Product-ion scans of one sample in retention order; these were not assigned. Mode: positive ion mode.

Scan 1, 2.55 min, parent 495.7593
s > 30 %: [127.0870 155.0819 244.1251 419.7300]
m 5–30 %: [80.0939 126.0545 127.0412 139.0204 147.0723 152.0559 159.0771 168.0997 169.1193 195.1083 205.0900 212.1386 224.1399 227.1049 229.1301 243.1575 252.1307 253.1353 268.1324 290.1209 328.1260 339.1823 340.1693 383.1941 397.1052 398.1636 418.7261 419.2201 427.0096 467.2563 480.3104 494.2171]

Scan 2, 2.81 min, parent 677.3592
s > 30 %: [127.0908 155.0794 244.1319 252.1347 258.1014 439.2305 461.7468 675.3284]
m 5–30 %: [128.0913 156.1424 185.0861 245.0802 253.1339 293.2241 332.1467 348.1678 349.1882 355.1527 362.1852 365.1383 412.2448 458.1954 460.1719 461.2557 469.2481 485.9559 517.2605 553.7477 560.2343 565.1733 578.1773 602.3045 608.8008 622.1210 659.2956 673.7641]

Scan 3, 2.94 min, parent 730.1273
s > 30 %: [155.0814 244.1287]
m 5–30 %: [112.0515 127.0854 136.0782 147.0786 169.1763 186.0733 229.1466 233.1238 234.1386 243.1018 245.1324 251.1011 252.1322 256.0965 262.1217 300.1611 332.1642 333.1685 350.1913 388.1483 430.2487 443.2055 456.2485 477.1962 493.2044 516.2385 520.2118 542.3646 608.4917 614.3213 614.6367 639.3293 683.3908 705.0850]

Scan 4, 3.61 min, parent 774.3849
s > 30 %: [203.1022 429.2711]
m 5–30 %: [86.0992 129.1042 143.0763 172.1037 185.0932 187.0710 200.1102 215.1430 225.0843 231.0624 231.1763 298.1734 316.1844 328.1208 340.1811 358.1877 364.1966 384.1716 406.1966 427.1889 430.2626 439.1762 471.1835 494.1795 498.2889 502.2071 512.1886 516.3022 517.2892 569.2992 597.2883 625.2855 643.2837 648.3005]

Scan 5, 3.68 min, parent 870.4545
s > 30 %: [270.1065 287.1337 398.1689 497.2354 628.3273 629.3243 721.3593 739.3612 870.4548]
m 5–30 %: [110.0717 188.1135 209.0516 213.0879 217.0831 229.1553 246.9756 287.1722 316.1240 355.1697 383.1976 484.2402 494.1313 498.2443 504.2042 518.1501 527.2137 583.3008 622.2767 625.3638 630.3345 634.8929 640.2921 641.2890 740.3618 778.7382 854.4611]

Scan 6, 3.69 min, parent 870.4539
s > 30 %: [160.0421 398.1613 399.1690 497.2360 512.2372 628.3254 629.3298 721.3508 739.3638 870.4478]
m 5–30 %: [138.0552 169.1244 214.0944 243.1311 246.1382 285.1597 296.0935 350.1190 364.1497 377.1434 397.9293 401.1809 473.2566 480.2137 494.2325 498.2330 567.3108 594.3197 608.2607 610.3115 612.3031 622.2726 640.2886 641.2937 655.8554 740.3680]

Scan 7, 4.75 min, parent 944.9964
s > 30 %: [135.0020 136.0596 173.0167 204.0836 229.1526 245.0739 247.1447 257.1856 274.0862 292.1324 295.9775 300.0750 301.0607 366.1304 380.2193 407.1668 450.1715 462.9864 473.7242 512.2086 513.2259 551.3085 583.2935 588.7168 596.3235 620.0352 752.4976 760.3979 773.3953 802.8433 836.3735 864.6172 889.0867 893.6389 909.9837 944.9992]

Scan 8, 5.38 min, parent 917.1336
s > 30 %: [100.0796 136.0717 155.0808 158.1857 172.0661 210.1367 219.8775 233.0238 247.0694 253.1159 254.1379 279.1277 285.1681 417.1993 453.2313 469.1011 481.2820 489.1727 522.7715 570.2481 598.2224 605.9438 607.8195 630.3333 642.9528 678.3036 679.2753 687.9969 716.8726 730.8839 759.2573 761.3567 779.4153 788.9902 797.5060 868.9706]

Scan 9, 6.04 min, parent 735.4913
s > 30 %: [437.1917 438.1968]
m 5–30 %: [53.9682 102.0555 126.0575 146.9831 155.0884 184.0698 201.1238 217.0804 223.0965 234.0717 325.1620 357.9340 361.8901 381.2859 393.0434 438.2442 439.1975 486.2669 488.3074 491.2285 510.0333 536.2570 540.0200 544.2968 562.0300 574.8121 592.5865 695.1228]
w ≤ 5 %: [134.0291 186.0853 213.0748 293.2069 420.7804 490.2979]

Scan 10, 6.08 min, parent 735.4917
s > 30 %: [437.1923 438.1983]
m 5–30 %: [60.0061 128.9530 129.0456 134.0269 135.0067 137.0773 175.0308 184.0737 190.8338 209.0837 225.1203 257.2018 295.2838 319.1680 321.1635 376.2182 393.3000 394.7995 428.2103 429.1817 439.2332 458.2680 477.1010 490.2866 507.0974 514.1408 518.9751 541.1204 559.0419 569.0745 574.0551 604.3458 644.8002 654.3555]

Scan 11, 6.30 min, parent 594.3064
s > 30 %: [311.1251]
m 5–30 %: [142.9379 289.1419 291.1406 312.1269 313.1264 329.1326]
w ≤ 5 %: [120.9564 138.9711 209.1207 217.1565 236.1076 240.1722 241.7861 242.0489 263.1525 274.0860 290.1399 292.8859 300.8328 302.8774 310.9835 312.1614 314.2783 322.0542 326.3134 328.8103 329.1709 331.1470 337.2701 341.1216 361.1604 362.2379 425.0727 428.2179 461.1613]

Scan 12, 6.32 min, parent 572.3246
s > 30 %: [120.9562 289.1445]
m 5–30 %: [136.0618 138.9640 140.8946 142.9359 194.1098 199.0569 208.9597 257.1121 289.1777 290.1490 291.1442 306.1660 307.1592 311.1229 324.1051 372.1339 377.2555 379.1072 424.2574 435.2769 448.2792]
w ≤ 5 %: [293.3667]

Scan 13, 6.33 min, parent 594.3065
s > 30 %: [311.1267]
m 5–30 %: [142.9375 289.1418 312.1273 313.1277 329.1422 352.2064]
w ≤ 5 %: [141.8424 160.9403 174.9779 197.7968 201.1660 207.2220 263.1847 274.8796 290.1444 291.1389 292.1457 292.8924 294.8838 307.1651 310.1826 311.2724 324.1266 327.1039 328.2122 330.1503 337.1350 337.2742 352.1019 381.1187 425.0685 443.0670 461.0844 509.1533 577.4360]

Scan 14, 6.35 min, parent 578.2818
s > 30 %: [311.1270]
m 5–30 %: [109.0999 125.0993 142.9407 155.0090 160.9529 178.1423 236.1258 291.1509 311.6898 311.9987 312.0865 312.1303 312.3746 313.1181 314.1197 324.9717 328.8282 329.1372 437.1908 472.1673 539.0497]
w ≤ 5 %: [313.3591]

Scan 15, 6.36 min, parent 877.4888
s > 30 %: [311.1256 312.1328 599.2595]
m 5–30 %: [46.9719 128.8737 155.1675 167.0856 203.1727 215.1398 232.8232 238.1462 285.0573 287.9375 290.1545 290.9169 291.1441 292.9038 302.2307 310.7044 311.2247 311.6968 312.1584 313.1196 316.9304 325.0362 326.2415 329.1115 397.1722 534.3018 562.2699 598.2952 602.6355 611.2554 612.2593 613.2470 782.4929]

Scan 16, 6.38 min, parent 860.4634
s > 30 %: [311.1243]
m 5–30 %: [136.0767 178.0973 184.0731 289.0045 303.7083 312.1312 313.1207 316.2443 322.2683 329.1315 331.1447 358.2535 422.0738 476.1542 480.2012 495.2325 579.2814 593.2524 599.2603 612.2778 717.2561 771.3892 774.4841]
w ≤ 5 %: [199.1851 282.2785 283.0271 285.1883 311.3110 337.2847 382.1712 382.2683 454.0555 600.3005 637.1443 762.2403]

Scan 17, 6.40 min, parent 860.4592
s > 30 %: [311.1239]
m 5–30 %: [95.0826 116.0489 137.0795 174.9939 208.0006 218.1097 226.1114 230.1437 242.1415 243.1235 276.9138 283.1544 289.1365 293.1866 301.3746 312.1260 314.1200 314.1983 330.1276 337.2761 377.2635 390.1874 413.2179 419.2364 424.8107 455.2342 459.1702 509.3242 537.0906 593.2497 599.2812 601.5191 683.9157 717.2406 781.4820]

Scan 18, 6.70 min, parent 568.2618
s > 30 %: [481.2295]
m 5–30 %: [98.9829 104.1046 124.9389 135.1174 142.9481 142.9691 153.1264 177.0641 184.0747 187.9282 197.1264 198.9699 201.0813 229.9769 239.0704 248.2550 251.1197 252.2614 325.1975 337.1130 339.3211 341.2022 353.0126 363.3016 394.1867 399.1198 424.2000 434.8746 461.1996 463.2231 467.9307 481.2915 482.2410 483.2305 509.2708]

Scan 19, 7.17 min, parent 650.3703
s > 30 %: [339.1571]
m 5–30 %: [142.9402 337.1034 340.1595 341.1633 357.1667]
w ≤ 5 %: [74.8869 84.0811 152.0045 175.9999 187.1471 192.0383 196.2150 216.1296 232.0839 253.1591 265.1040 288.2685 290.0837 292.8939 317.1714 319.1713 320.1732 332.0881 334.1380 338.9445 343.2179 355.1863 359.1707 360.1640 375.2507 387.1346 465.2646 471.1058 517.3231 650.3744]

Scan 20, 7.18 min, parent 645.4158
s > 30 %: [120.9567 317.1764]
m 5–30 %: [122.9486 135.0228 138.9712 142.9416 154.9431 156.9357 189.9696 190.9502 212.2052 216.0507 221.0406 291.0868 318.1750 319.1669 335.1890 336.1906 337.1791 339.1542 339.2849 341.2871 352.1433 365.2256 369.1674 373.1242 379.9828 381.3286 387.1682 397.2598 406.1725 453.0906 460.1164 465.2818 495.3258 573.1168]

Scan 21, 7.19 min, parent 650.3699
s > 30 %: [339.1566]
m 5–30 %: [142.9370 317.1779 340.1599 341.1609 357.1640]
w ≤ 5 %: [96.9740 120.1511 122.9608 134.9997 152.0020 160.0338 184.0749 201.0872 217.1478 250.7169 258.8812 274.8765 318.1893 319.1718 320.1735 333.3826 335.1734 339.2398 348.4005 355.1451 357.0507 359.2101 365.1230 377.2557 381.2431 387.9445 401.6978 469.0498 471.2826 483.3561]

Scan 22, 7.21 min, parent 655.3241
s > 30 %: [142.9375 339.1575 340.1618 357.1758]
m 5–30 %: [96.9838 182.9395 189.1321 190.0353 207.8923 216.9077 227.1965 264.2631 300.9261 335.2144 337.1060 339.1018 339.2879 341.1512 342.1527 351.7665 352.2551 395.2732 400.6904 417.2321 453.1709 455.0687 470.2863 484.2306 505.1068 508.2838 512.0645 512.3074 520.4111 526.2867 533.2413 608.2120]

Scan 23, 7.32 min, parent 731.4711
s > 30 %: [184.0735]
m 5–30 %: [89.0652 125.0015 133.0825 139.1469 146.9758 154.8111 176.0640 178.9392 181.1584 185.0723 222.1264 234.8812 243.1325 268.2260 301.1475 308.2984 309.3289 316.9198 322.2575 337.2919 339.2894 340.1970 342.3122 380.1762 447.2108 449.3784 450.3331 457.1614 467.3555 487.2763 495.3454 547.3356 583.0144 632.9962 671.2119]

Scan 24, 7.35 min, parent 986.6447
s > 30 %: [341.3049 482.3235 504.3031]
m 5–30 %: [168.7886 204.0948 342.3048 362.6959 381.3091 421.2670 433.3259 444.2620 461.3024 464.3102 465.3114 466.3134 481.2387 482.4125 483.3237 484.3286 505.3110 506.2958 526.2888 567.1596 666.9804 838.2311]
w ≤ 5 %: [299.2146 300.3091 326.1664 338.7577 422.3558 443.2648 461.2551 464.8187 710.3891 808.9999 839.4863]

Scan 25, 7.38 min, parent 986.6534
s > 30 %: [341.3054 482.3233 483.3262]
m 5–30 %: [141.9680 155.0092 198.0571 207.0849 257.0964 271.1388 281.1243 315.0120 320.8712 342.3098 343.3063 344.3149 364.7623 440.2559 464.2233 464.3047 465.3142 466.3029 467.3681 480.3192 483.4480 484.3265 485.3337 488.6853 504.3051 504.3656 508.3288 526.3005 549.3145 550.2969 623.3164 825.0520 921.9854]

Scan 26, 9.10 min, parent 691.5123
s > 30 %: [691.5128]
m 5–30 %: [85.1051 117.0534 121.0398 132.0803 135.0069 184.8916 192.0359 198.8611 226.9525 278.0899 308.9417 320.2559 329.2257 333.1400 337.1037 337.2357 338.2311 338.3122 371.2840 377.2626 381.2244 393.2596 393.3161 410.8903 423.3418 433.8649 437.2003 465.7029 517.3917 557.1311 577.3945 636.5538 664.1251 678.7177 689.0054]

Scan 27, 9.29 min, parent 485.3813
s > 30 %: [485.3788]
m 5–30 %: [80.9484 85.0280 90.9741 105.0684 136.0945 149.1287 162.9949 164.0040 184.8834 189.0858 203.0740 204.9650 224.0240 242.8548 255.2829 283.1814 298.3491 309.2595 311.3501 313.2928 324.9831 362.1476 402.0090 470.5627 482.5222 482.5877 483.3522 483.5533]
w ≤ 5 %: [263.8951 284.1356 378.2259 391.2762]

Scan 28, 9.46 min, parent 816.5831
s > 30 %: [184.0738]
m 5–30 %: [58.0513 98.9870 125.0039 146.9856 184.0005 185.0761 195.0112 207.9998 213.7719 307.2944 310.8346 376.2798 416.2503 416.9969 500.9251 519.4415 606.5521 627.5377 629.5510 630.5541 631.5616 632.6179 633.5781 637.4211 675.5667 723.4835 725.5007 726.5076 755.5110 757.5128 759.5297 809.5887 814.6248 816.5825]
w ≤ 5 %: [120.9697]

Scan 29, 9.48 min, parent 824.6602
s > 30 %: [184.0738 185.0776]
m 5–30 %: [107.0708 111.9487 175.9079 178.8945 189.1598 216.1008 297.1248 330.9124 342.7693 383.0198 424.8484 446.8128 462.3372 465.2527 466.9909 517.4235 518.4279 556.1698 565.9827 578.5129 583.3665 592.3699 649.2608 664.6942 705.5005 742.5562 762.5361 763.5326 782.5731 789.4281 820.4976 820.6306 821.6311 822.5436]

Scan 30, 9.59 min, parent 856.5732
s > 30 %: [184.0724 856.5754]
m 5–30 %: [77.9628 86.0982 104.1088 146.9855 171.9725 185.0762 277.2134 283.0244 306.9740 330.8651 387.2953 409.3320 434.6931 463.2690 484.2661 590.3438 613.2531 629.8704 635.2500 661.4430 669.4889 718.7061 731.4887 731.6285 769.5860 792.5880 794.5685 795.6055 796.5948 797.5213 835.9948 843.6047 849.8983 852.9668]

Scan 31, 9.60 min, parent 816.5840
s > 30 %: [184.0735 207.9985 816.5901]
m 5–30 %: [125.0017 125.0706 146.9815 150.0989 157.0978 185.0800 198.9703 209.0006 226.8745 301.2162 320.8287 337.1392 461.2731 470.3644 476.4109 504.3258 605.5731 611.5313 613.5338 621.1549 632.5739 633.5251 635.4955 636.5302 652.7090 653.5473 702.7017 757.5215 758.5184 759.5247 793.5715 813.6099 814.6020]

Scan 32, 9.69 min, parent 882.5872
s > 30 %: [882.5895]
m 5–30 %: [139.9547 146.9806 184.0712 191.1274 230.1405 266.2605 283.0178 285.0002 299.2694 301.0258 305.9757 306.9804 315.9685 320.2444 393.3426 402.9694 413.2700 474.8276 559.4875 603.5228 605.5508 606.5529 627.9747 675.5257 709.0223 721.4733 734.8784 749.5222 810.5863 811.5926 816.6089 820.6091 820.7628 854.2836 880.4587]

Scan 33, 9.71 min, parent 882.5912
s > 30 %: [882.5925]
m 5–30 %: [107.1036 151.8257 184.0758 185.0754 226.0339 226.0548 226.9548 230.1439 231.0616 283.0178 291.8948 325.9837 345.2467 446.8543 536.2115 577.5421 579.1771 595.0576 602.5342 603.5510 605.5322 630.2047 675.5201 676.5184 677.7543 764.5538 819.5443]
w ≤ 5 %: [245.9961 305.9752 339.2910 357.1450 413.2474 627.5220 791.5735 812.5927]

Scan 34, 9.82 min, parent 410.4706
s > 30 %: [410.4721]
m 5–30 %: [108.0520 108.0892 109.1051 121.1010 140.9066 145.1095 184.0734 184.1678 184.8915 186.2228 195.9674 214.2606 242.2813 284.8062 295.1575 301.1383 302.1450 310.3057 316.1388 345.6605 352.2108 368.9317 373.1937 384.7371 398.7618]
w ≤ 5 %: [107.0871 113.0449 176.0791 340.2086 363.2682 371.4561 407.2714]

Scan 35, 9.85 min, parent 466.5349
s > 30 %: [466.5378]
m 5–30 %: [80.9502 127.0884 134.9998 147.0242 155.0118 158.9921 167.0757 168.0303 184.0707 184.8915 185.8848 190.0519 206.8991 226.9523 230.1168 234.1601 242.2782 242.8386 255.2385 272.1186 284.8206 299.2253 301.8305 321.1171 329.1678 374.1582 380.1536 380.6848 389.2538 409.2676 410.4669 425.3521 427.2524 429.1792 430.3026]

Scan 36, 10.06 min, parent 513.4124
s > 30 %: [513.4122]
m 5–30 %: [87.9769 89.0589 111.1193 138.9057 169.0419 176.0791 184.8903 193.9908 195.1057 206.8962 216.0626 216.9254 234.0780 246.0647 246.9855 250.8746 255.0638 282.3089 283.3051 285.9378 304.9815 309.9766 328.9911 336.1763 346.7849 371.1802 413.3839 443.2938 456.2361 465.3936 489.9213 493.2622 496.3354 510.5681 511.3904]

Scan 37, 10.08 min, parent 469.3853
s > 30 %: [469.3862]
m 5–30 %: [135.0113 147.0145 162.9719 208.1906 212.9211 226.2520 239.1138 242.8477 250.2467 255.2478 265.3047 268.2627 275.0117 278.1889 282.0383 284.8186 287.1693 318.1529 337.0952 344.1318 360.3413 391.2878 391.9447 406.2888 407.3433 410.2009 466.5378 466.7838 467.5377]
w ≤ 5 %: [184.8860 242.9530 343.2289 351.1927 411.4661 467.3724]

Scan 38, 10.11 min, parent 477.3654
s > 30 %: [122.0431 133.0640 134.0219 135.0040 156.9952 158.9615 162.0542 172.0815 175.0303 178.0784 184.8899 185.8843 190.0404 242.2791 244.1189 248.0356 262.7266 284.3358 284.8069 290.9370 291.1676 307.2274 332.6890 337.1382 354.0999 355.1219 355.1968 363.1876 385.0557 401.3464 405.2267 437.3650 457.1906 475.2903 475.4120 477.3645]

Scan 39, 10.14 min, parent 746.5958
s > 30 %: [184.0721]
m 5–30 %: [86.0979 90.9814 104.1076 121.1095 124.9992 137.1305 163.8713 164.0087 176.0629 185.0764 226.9728 230.1404 247.2381 285.0304 306.2808 315.1633 324.9035 339.2922 344.8656 389.7198 414.1554 420.7677 423.3037 437.6938 465.2477 486.6872 602.7379 603.5397 604.5352 605.5532 606.5373 607.5497 684.5076 730.5573 746.5996]

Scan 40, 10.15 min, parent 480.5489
s > 30 %: [480.5483]
m 5–30 %: [80.9483 87.9768 90.9815 131.0858 134.0221 137.0631 158.9694 159.1147 161.0262 164.8986 184.8883 189.0200 193.0920 195.9783 197.1237 201.1661 205.1309 215.8666 217.9599 229.2699 236.0435 242.2810 243.1389 251.0254 256.2968 270.3079 278.3380 294.0789 295.0923 339.2848 396.7052 422.3680 441.2956 442.3855 449.2691]

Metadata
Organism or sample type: Homo sapiens
Acquired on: maXis
Material: sputum
Method: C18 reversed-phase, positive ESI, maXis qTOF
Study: Cross Sectional CF Sputum Samples
Tags: cystic fibrosis, sputum
